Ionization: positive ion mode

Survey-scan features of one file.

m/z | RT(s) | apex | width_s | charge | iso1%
839.539 | 830 | 1.3e1 | 3 | - | -
540.424 | 830 | 8.1e0 | 4 | - | -
101.075 | 830 | 2.1e1 | 7 | - | -
165.987 | 830 | 1.9e1 | 3 | - | -
113.965 | 831 | 1.7e1 | 6 | - | -
746.573 | 831 | 1.6e1 | 4 | - | -
377.320 | 831 | 1.3e1 | 2 | - | -
182.968 | 831 | 3.0e1 | 5 | - | -
429.324 | 831 | 1.1e1 | 4 | - | -
584.446 | 831 | 8.1e0 | 3 | - | -
112.517 | 832 | 3.9e1 | 65 | - | -
101.507 | 832 | 1.1e1 | 7 | - | -
606.601 | 832 | 6.1e0 | 7 | - | -
223.985 | 833 | 2.6e1 | 3 | - | -
141.985 | 833 | 3.5e1 | 6 | - | -
156.990 | 833 | 1.5e1 | 10 | - | -
751.533 | 833 | 9.1e0 | 5 | - | -
115.964 | 834 | 3.1e1 | 7 | - | -
284.909 | 834 | 1.8e1 | 8 | - | -
125.968 | 834 | 1.3e1 | 8 | - | -
113.016 | 834 | 3.8e1 | 37 | - | -
144.982 | 834 | 1.2e1 | 9 | - | -
100.012 | 835 | 1.8e1 | 16 | - | -
702.528 | 835 | 1.2e1 | 8 | - | -
380.327 | 835 | 8.1e0 | 5 | - | -
408.368 | 835 | 1.5e1 | 3 | - | -
117.957 | 835 | 1.1e1 | 4 | - | -
417.231 | 835 | 8.1e0 | 3 | - | -
183.962 | 836 | 8.1e0 | 10 | - | -
341.361 | 836 | 6.1e0 | 5 | - | -
140.950 | 836 | 6.7e0 | 7 | - | -
482.402 | 836 | 6.1e0 | 5 | - | -
140.997 | 837 | 4.8e1 | 28 | - | -
128.952 | 837 | 9.1e0 | 5 | - | -
141.983 | 837 | 5.1e1 | 7 | - | -
186.981 | 837 | 3.3e1 | 8 | - | -
101.009 | 837 | 1.5e1 | 8 | - | -
614.466 | 838 | 1.0e1 | 4 | - | -
114.016 | 838 | 8.9e0 | 4 | - | -
103.961 | 838 | 7.1e0 | 3 | - | -
438.381 | 838 | 6.1e0 | 4 | - | -
143.960 | 839 | 5.1e1 | 4 | - | -
834.580 | 839 | 9.1e0 | 4 | - | -
100.009 | 839 | 1.8e1 | 3 | - | -
154.971 | 839 | 1.1e1 | 3 | - | -
243.890 | 840 | 4.7e1 | 5 | - | -
906.666 | 840 | 7.1e0 | 4 | - | -
245.880 | 841 | 2.3e1 | 13 | - | -
101.074 | 842 | 1.7e1 | 9 | - | -
241.885 | 842 | 2.2e1 | 6 | - | -
840.573 | 843 | 8.1e0 | 6 | - | -
364.340 | 843 | 7.1e0 | 4 | - | -
608.606 | 844 | 8.1e0 | 4 | - | -
102.093 | 844 | 8.1e0 | 4 | - | -
124.957 | 844 | 7.1e0 | 3 | - | -
636.652 | 844 | 7.1e0 | 5 | - | -
142.987 | 844 | 2.1e1 | 5 | - | -
746.551 | 844 | 1.0e1 | 5 | - | -
128.953 | 844 | 9.1e0 | 3 | - | -
145.954 | 845 | 3.2e1 | 8 | - | -
286.915 | 845 | 1.1e1 | 5 | - | -
839.555 | 845 | 9.7e0 | 5 | - | -
467.414 | 845 | 7.1e0 | 5 | - | -
115.964 | 845 | 3.5e1 | 17 | - | -
138.979 | 845 | 1.2e1 | 3 | - | -
114.017 | 845 | 9.1e0 | 5 | - | -
576.522 | 845 | 8.1e0 | 4 | - | -
142.993 | 846 | 2.1e1 | 8 | - | -
443.334 | 846 | 1.7e1 | 3 | - | -
795.516 | 846 | 1.2e1 | 9 | - | -
146.973 | 846 | 6.5e0 | 7 | - | -
337.273 | 846 | 2.4e1 | 8 | - | -
571.456 | 846 | 1.3e1 | 6 | - | -
352.320 | 847 | 2.6e1 | 5 | - | -
140.469 | 847 | 7.1e0 | 3 | - | -
452.408 | 847 | 1.5e1 | 5 | - | -
112.958 | 847 | 7.1e0 | 4 | - | -
110.018 | 848 | 2.2e1 | 16 | - | -
256.915 | 848 | 1.3e1 | 5 | - | -
101.966 | 848 | 1.1e1 | 5 | - | -
243.885 | 849 | 5.3e1 | 12 | - | -
353.317 | 849 | 9.1e0 | 2 | - | -
223.994 | 849 | 3.3e1 | 6 | - | -
399.301 | 849 | 1.2e1 | 4 | - | -
424.360 | 849 | 1.2e1 | 5 | - | -
422.377 | 849 | 1.1e1 | 6 | - | -
112.086 | 850 | 7.1e0 | 6 | - | -
352.334 | 850 | 1.5e1 | 5 | - | -
286.908 | 850 | 1.5e1 | 5 | - | -
156.990 | 850 | 1.4e1 | 6 | - | -
182.197 | 850 | 1.1e1 | 4 | - | -
158.963 | 851 | 1.5e1 | 5 | - | -
311.269 | 851 | 1.3e1 | 5 | - | -
101.509 | 851 | 1.2e1 | 26 | - | -
562.532 | 851 | 9.1e0 | 3 | - | -
185.992 | 851 | 7.1e0 | 4 | - | -
165.989 | 851 | 2.0e1 | 19 | - | -
532.393 | 852 | 1.9e1 | 3 | - | -
280.239 | 852 | 1.4e1 | 7 | - | -
480.448 | 852 | 1.4e1 | 8 | - | -
746.557 | 852 | 1.0e1 | 4 | - | -
137.968 | 852 | 9.1e0 | 5 | - | -
622.608 | 852 | 8.1e0 | 5 | - | -
607.578 | 852 | 6.1e0 | 4 | - | -
109.523 | 853 | 7.1e0 | 5 | - | -
245.883 | 853 | 2.4e1 | 6 | - | -
702.518 | 853 | 1.2e1 | 6 | - | -
113.960 | 854 | 1.0e1 | 6 | - | -
241.888 | 854 | 2.4e1 | 3 | - | -
145.955 | 854 | 2.2e1 | 6 | - | -
661.219 | 854 | 1.1e1 | 6 | - | -
570.451 | 855 | 1.3e1 | 4 | - | -
497.319 | 855 | 2.3e1 | 4 | - | -
524.501 | 855 | 1.0e1 | 4 | - | -
548.525 | 855 | 8.6e0 | 4 | - | -
137.964 | 855 | 8.5e0 | 4 | - | -
712.466 | 856 | 3.0e1 | 3 | - | -
384.188 | 856 | 2.6e1 | 6 | - | -
813.396 | 856 | 1.2e1 | 4 | - | -
549.403 | 856 | 2.8e1 | 7 | - | -
156.996 | 856 | 1.0e1 | 3 | - | -
271.190 | 856 | 8.1e0 | 9 | - | -
102.126 | 856 | 6.1e0 | 5 | - | -
100.011 | 857 | 2.2e1 | 21 | - | -
563.538 | 857 | 7.1e0 | 7 | - | -
733.447 | 857 | 4.3e1 | 8 | 1 | 41
384.193 | 857 | 2.3e1 | 6 | - | -
263.238 | 857 | 1.2e1 | 5 | - | -
550.554 | 857 | 8.1e0 | 3 | - | -
591.568 | 857 | 8.1e0 | 5 | - | -
448.259 | 858 | 2.2e1 | 6 | - | -
728.485 | 858 | 1.9e1 | 6 | - | -
113.967 | 858 | 1.2e1 | 3 | - | -
286.903 | 858 | 1.2e1 | 7 | - | -
478.445 | 858 | 1.1e1 | 4 | - | -
256.919 | 858 | 1.0e1 | 5 | - | -
636.639 | 858 | 9.1e0 | 4 | - | -
566.573 | 858 | 8.1e0 | 5 | - | -
223.988 | 858 | 2.9e1 | 6 | - | -
617.405 | 858 | 2.0e1 | 5 | - | -
562.532 | 858 | 1.0e1 | 3 | - | -
492.453 | 858 | 1.0e1 | 4 | - | -
730.572 | 858 | 7.1e0 | 6 | - | -
167.987 | 858 | 7.1e0 | 8 | - | -
140.998 | 859 | 4.2e1 | 7 | - | -
538.505 | 859 | 1.3e1 | 7 | - | -
449.247 | 859 | 7.1e0 | 4 | - | -
633.420 | 859 | 3.5e1 | 3 | - | -
165.987 | 859 | 1.5e1 | 11 | - | -
112.083 | 859 | 7.1e0 | 4 | - | -
436.367 | 859 | 6.1e0 | 4 | - | -
599.398 | 860 | 2.4e1 | 7 | - | -
100.956 | 860 | 1.1e1 | 3 | - | -
790.590 | 860 | 1.0e1 | 4 | - | -
521.218 | 860 | 7.1e0 | 6 | - | -
270.096 | 861 | 3.2e1 | 6 | - | -
600.425 | 861 | 1.6e1 | 4 | - | -
185.988 | 861 | 8.1e0 | 5 | - | -
113.517 | 861 | 7.1e0 | 4 | - | -
582.585 | 861 | 7.1e0 | 5 | - | -
536.506 | 862 | 1.0e1 | 5 | - | -
101.009 | 862 | 8.9e0 | 3 | - | -
338.333 | 862 | 8.1e0 | 4 | - | -
186.983 | 862 | 3.4e1 | 7 | 1 | 21
592.573 | 863 | 1.1e1 | 6 | - | -
606.586 | 863 | 8.1e0 | 2 | - | -
145.953 | 864 | 2.5e1 | 6 | - | -
452.393 | 864 | 1.4e1 | 5 | - | -
125.974 | 864 | 7.6e0 | 4 | - | -
540.418 | 864 | 8.1e0 | 4 | - | -
101.072 | 865 | 2.5e1 | 11 | - | -
142.992 | 865 | 2.2e1 | 12 | - | -
480.456 | 865 | 1.4e1 | 5 | - | -
457.348 | 865 | 8.1e0 | 5 | - | -
115.964 | 865 | 2.5e1 | 13 | - | -
312.259 | 865 | 1.8e1 | 6 | - | -
408.373 | 865 | 1.1e1 | 8 | - | -
154.974 | 865 | 1.1e1 | 5 | - | -
774.568 | 865 | 7.1e0 | 4 | - | -
243.886 | 866 | 5.1e1 | 6 | - | -
284.908 | 866 | 2.7e1 | 7 | - | -
291.613 | 866 | 1.0e1 | 7 | - | -
113.018 | 866 | 3.4e1 | 7 | - | -
272.095 | 866 | 6.1e0 | 5 | - | -
639.131 | 867 | 1.8e1 | 5 | - | -
562.526 | 867 | 1.1e1 | 11 | - | -
140.997 | 867 | 3.7e1 | 10 | - | -
448.258 | 868 | 5.4e1 | 7 | - | -
100.961 | 868 | 9.7e0 | 5 | - | -
270.097 | 869 | 4.6e1 | 7 | - | -
145.958 | 869 | 2.6e1 | 11 | - | -
110.018 | 869 | 2.1e1 | 20 | - | -
290.613 | 869 | 1.6e1 | 5 | - | -
101.970 | 869 | 7.1e0 | 5 | - | -
658.504 | 869 | 7.1e0 | 4 | - | -
113.959 | 869 | 6.7e0 | 5 | - | -
223.991 | 870 | 2.3e1 | 6 | - | -
541.191 | 870 | 4.0e1 | 8 | - | -
141.986 | 870 | 3.7e1 | 6 | - | -
540.200 | 870 | 2.1e1 | 5 | - | -
